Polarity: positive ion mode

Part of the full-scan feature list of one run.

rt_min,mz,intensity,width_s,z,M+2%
7.13,603.434,5.8e1,3,-,-
7.13,159.123,5.4e1,5,-,-
7.13,709.391,5.3e1,4,-,-
7.13,107.089,2.3e1,5,-,-
7.14,177.134,5.0e1,5,-,-
7.14,267.077,3.9e1,7,-,-
7.14,487.356,3.8e1,3,-,-
7.14,135.123,3.4e1,4,-,-
7.14,167.147,2.8e1,5,-,-
7.15,374.302,5.4e1,3,-,-
7.15,523.372,9.1e0,4,-,-
7.15,264.082,9.8e0,3,-,-
7.16,557.178,3.8e1,6,-,-
7.17,497.158,5.2e1,2,-,-
7.17,236.178,1.1e1,6,-,-
7.19,557.167,2.5e1,5,-,-
7.20,661.298,4.1e1,4,1,-
7.20,297.227,1.7e1,6,-,-
7.22,241.895,1.1e1,4,-,-
7.24,115.973,1.5e1,6,-,-
7.26,201.014,2.5e1,10,-,-
7.26,529.180,1.4e1,5,-,-
7.26,420.234,1.1e1,3,-,-
7.27,130.972,4.1e1,22,-,-
7.27,598.337,1.3e1,3,-,-
7.27,1704.841,1.3e1,4,-,-
7.27,171.999,1.2e1,5,-,-
7.29,111.523,9.1e0,10,-,-
7.30,142.967,1.0e1,6,-,-
7.31,241.888,1.4e1,4,-,-
7.31,185.988,1.1e1,4,-,-
7.31,143.970,1.4e1,8,-,-
7.32,201.016,2.8e1,7,-,-
7.33,128.957,5.0e1,12,-,-
7.34,241.895,1.9e1,4,-,-
7.36,112.962,9.1e0,7,-,-
7.37,185.986,1.6e1,5,-,-
7.37,303.896,8.1e0,5,-,-
7.38,100.510,1.3e1,16,-,-
7.40,112.021,3.7e1,40,-,-
